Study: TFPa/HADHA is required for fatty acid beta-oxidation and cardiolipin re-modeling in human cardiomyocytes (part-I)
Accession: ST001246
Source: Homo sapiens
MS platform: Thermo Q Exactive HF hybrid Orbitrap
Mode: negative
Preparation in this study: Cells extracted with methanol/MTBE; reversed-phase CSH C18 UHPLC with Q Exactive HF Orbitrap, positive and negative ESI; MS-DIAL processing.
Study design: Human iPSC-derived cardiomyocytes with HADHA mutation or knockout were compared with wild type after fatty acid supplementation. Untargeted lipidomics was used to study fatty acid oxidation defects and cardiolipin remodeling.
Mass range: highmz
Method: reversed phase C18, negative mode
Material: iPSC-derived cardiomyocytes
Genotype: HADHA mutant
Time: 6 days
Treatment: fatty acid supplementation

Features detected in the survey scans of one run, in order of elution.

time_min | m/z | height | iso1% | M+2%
8.59 | 1457.9862 | 1.8e5 | - | -
8.59 | 1560.9691 | 1.6e5 | 82 | 45
8.59 | 1661.9895 | 1.5e5 | 94 | 50
8.60 | 1458.9890 | 1.6e5 | - | -
8.60 | 1437.9811 | 7.7e5 | 93 | -
8.60 | 1459.9654 | 2.6e5 | - | -
8.61 | 1439.9880 | 3.2e5 | - | -
8.63 | 1460.9660 | 2.2e5 | - | -
8.63 | 1543.3841 | 2.0e5 | 150 | -
8.64 | 1534.3562 | 3.1e5 | 136 | -
8.64 | 1560.3741 | 2.9e5 | 149 | -
8.64 | 1533.3549 | 2.0e5 | - | -
8.67 | 1502.0121 | 3.6e6 | 94 | 46
8.67 | 1523.9942 | 1.2e6 | 93 | 51
8.67 | 1463.9990 | 2.9e5 | 85 | 44
8.67 | 1373.9489 | 2.2e5 | 88 | 39
8.72 | 1399.9648 | 1.4e6 | 90 | 39
8.72 | 1421.9475 | 4.6e5 | 79 | -
8.73 | 1529.9537 | 1.7e5 | 107 | -
8.75 | 1447.9627 | 2.1e6 | 90 | -
8.77 | 1425.9815 | 8.7e6 | 92 | 43
8.77 | 1475.9867 | 5.4e6 | - | -
8.77 | 1531.9357 | 4.8e5 | 105 | 86
8.77 | 1528.0267 | 4.3e5 | 100 | 40
8.77 | 1410.3643 | 3.6e5 | 97 | 77
8.77 | 1536.9700 | 3.0e5 | - | -
8.77 | 1409.3605 | 2.4e5 | - | -
8.77 | 1470.9535 | 1.7e5 | - | -
8.77 | 1424.3815 | 1.5e5 | - | -
8.79 | 1425.3823 | 2.0e5 | - | -
8.82 | 1451.9961 | 4.7e7 | 91 | 44
8.82 | 1473.9771 | 9.9e6 | 89 | -
8.82 | 1555.9811 | 1.0e6 | 89 | 52
8.82 | 1549.9629 | 4.8e5 | 100 | 49
8.82 | 1541.9637 | 3.9e5 | 79 | 42
8.82 | 1452.2105 | 3.3e5 | 78 | 40
8.82 | 1451.7818 | 3.2e5 | 80 | 43
8.82 | 1495.9604 | 2.8e5 | 86 | -
8.82 | 1638.9951 | 2.2e5 | 63 | -
8.82 | 1537.9759 | 2.2e5 | 45 | 34
8.82 | 1534.9337 | 2.0e5 | - | -
8.82 | 1631.9700 | 2.0e5 | 82 | 55
8.82 | 1471.4741 | 1.6e5 | 70 | -
8.82 | 1623.9674 | 1.8e5 | 97 | 51
8.82 | 1489.9475 | 1.8e5 | 79 | -
8.83 | 1637.9893 | 2.6e5 | - | -
8.84 | 1558.9599 | 5.6e5 | - | -
8.84 | 1560.9615 | 2.3e5 | - | -
8.85 | 1478.0111 | 7.4e6 | 89 | 46
8.85 | 1559.9597 | 4.3e5 | - | -
8.85 | 1577.9714 | 1.5e5 | - | -
8.89 | 1499.9931 | 2.1e6 | 94 | -
8.89 | 1581.9985 | 2.8e5 | 87 | 59
8.89 | 1460.0025 | 2.5e5 | - | -
8.89 | 1584.9745 | 1.9e5 | 82 | 42
8.91 | 1461.0063 | 1.9e5 | - | -
8.93 | 1439.9981 | 2.5e5 | 84 | -
8.97 | 1466.0142 | 1.7e5 | 94 | 43
8.97 | 1504.0290 | 1.2e6 | 93 | 47
8.97 | 1526.0110 | 4.1e5 | 95 | 49
8.97 | 1634.3940 | 2.4e5 | 152 | -
8.97 | 1607.3751 | 1.6e5 | 150 | -
9.06 | 1423.9635 | 2.6e5 | 85 | -
9.06 | 1375.9660 | 1.7e5 | 87 | 41
9.06 | 1403.9876 | 3.3e5 | 30 | -
9.08 | 1401.9810 | 7.7e5 | 91 | -
9.09 | 1427.9978 | 3.4e6 | 87 | 41
9.09 | 1449.9787 | 1.1e6 | - | -
9.11 | 1450.9824 | 1.0e6 | - | -
9.11 | 1534.9552 | 3.1e5 | - | -
9.12 | 1475.9938 | 2.8e6 | 87 | 55
9.12 | 1560.9734 | 2.6e5 | - | -
9.12 | 1535.9541 | 2.3e5 | 55 | 31
9.12 | 1454.0128 | 8.5e6 | 89 | 43
9.12 | 1557.9986 | 3.4e5 | 92 | 60
9.12 | 1533.9535 | 2.7e5 | - | -
9.14 | 1561.9737 | 2.0e5 | 50 | -
9.17 | 1480.0283 | 2.0e6 | 90 | 45
9.17 | 1502.0102 | 6.8e5 | 89 | -
9.26 | 1506.0450 | 2.3e5 | 88 | 42
9.38 | 1403.9987 | 1.3e6 | 87 | 40
9.38 | 1425.9812 | 4.7e5 | 84 | 45
9.38 | 1377.9831 | 1.9e5 | 85 | 43
9.40 | 1430.0148 | 8.2e5 | 84 | 40
9.40 | 1451.9965 | 3.4e5 | 82 | -
9.42 | 1478.0116 | 3.1e5 | - | -
9.45 | 1456.0301 | 8.9e5 | 87 | 41
9.45 | 1479.0154 | 2.9e5 | - | -
9.47 | 1482.0448 | 2.4e5 | 89 | 45
9.53 | 1784.4340 | 1.6e5 | - | -
11.91 | 1264.0293 | 2.3e5 | 94 | 46
12.03 | 1222.9146 | 2.6e5 | 97 | 64
12.04 | 1262.0124 | 2.5e5 | 96 | 45
12.14 | 1283.1278 | 2.0e5 | 41 | 10
12.14 | 1304.1684 | 1.0e6 | 106 | 53
12.14 | 1290.1528 | 4.6e5 | 102 | 50
12.15 | 1280.1240 | 4.6e5 | 99 | 76
12.17 | 1205.8891 | 1.8e5 | 98 | 72
12.18 | 1326.1892 | 2.1e5 | 108 | 55
12.21 | 1376.2200 | 2.5e5 | 49 | 16
12.21 | 1442.1776 | 1.9e5 | 117 | 89
12.21 | 1372.2295 | 3.5e6 | 108 | 60
12.21 | 1358.2146 | 1.6e6 | 107 | 58
12.21 | 1348.1863 | 1.4e6 | 106 | 83
12.22 | 1370.1372 | 1.0e6 | 112 | -
12.22 | 1328.0905 | 5.7e5 | 105 | -
12.22 | 1256.0509 | 5.4e5 | 97 | 62
12.22 | 1247.9336 | 3.6e5 | 104 | 70
12.22 | 1485.2263 | 2.1e5 | 86 | -
12.22 | 1431.0991 | 1.9e5 | 82 | -
12.26 | 1330.0938 | 4.5e5 | 49 | 20
12.26 | 1373.1413 | 4.0e5 | - | -
12.26 | 1259.0558 | 1.5e5 | - | -
12.26 | 1440.2937 | 2.5e6 | 116 | 64
12.26 | 1426.2783 | 1.1e6 | 114 | 65
12.26 | 1416.2494 | 8.7e5 | 113 | 93
12.27 | 1430.0965 | 1.8e5 | - | -
12.28 | 1484.2241 | 1.9e5 | - | -
12.30 | 1372.1406 | 7.4e5 | - | -
12.30 | 1553.3064 | 2.2e5 | - | -
12.30 | 1406.1082 | 2.1e5 | 97 | -
12.30 | 1374.1434 | 1.7e5 | 32 | 9
12.30 | 1292.0279 | 1.5e5 | 99 | 90
12.31 | 1508.3563 | 5.7e5 | 116 | 70
12.31 | 1494.3407 | 2.6e5 | 119 | 65
12.31 | 1484.3141 | 1.8e5 | 120 | 99
12.37 | 1408.1164 | 1.8e5 | 71 | -
12.45 | 1222.3148 | 5.7e5 | 99 | 43
12.45 | 1208.3000 | 5.7e5 | 89 | 43
12.47 | 1250.3459 | 5.2e5 | 94 | 46
12.47 | 1264.3614 | 5.0e5 | 93 | 47
12.47 | 1236.3305 | 2.6e5 | 93 | 46
12.47 | 1552.3039 | 1.6e5 | - | -
12.47 | 1554.3073 | 1.6e5 | 59 | 27
12.51 | 1292.3925 | 3.7e5 | 100 | 49
12.51 | 1306.4082 | 3.5e5 | - | -
12.51 | 1278.3771 | 1.8e5 | 99 | 44
12.52 | 1307.4116 | 3.5e5 | 50 | 18
12.53 | 1320.4240 | 1.7e5 | 97 | -
12.55 | 1348.4549 | 3.5e5 | 103 | 54
12.55 | 1334.4393 | 3.4e5 | 108 | 52
12.57 | 1377.4896 | 2.9e5 | - | -
12.59 | 1390.5015 | 2.9e5 | 107 | 61
12.59 | 1376.4861 | 2.7e5 | - | -
12.59 | 1378.4932 | 1.5e5 | - | -
12.61 | 1418.5338 | 2.2e5 | - | -
12.62 | 1419.5372 | 2.3e5 | 55 | -
12.62 | 1432.5493 | 2.0e5 | - | -
12.63 | 1433.5528 | 2.2e5 | 55 | -
12.64 | 1461.5837 | 1.6e5 | - | -
12.65 | 1460.5804 | 1.5e5 | - | -
12.65 | 1474.5962 | 1.5e5 | 118 | 63
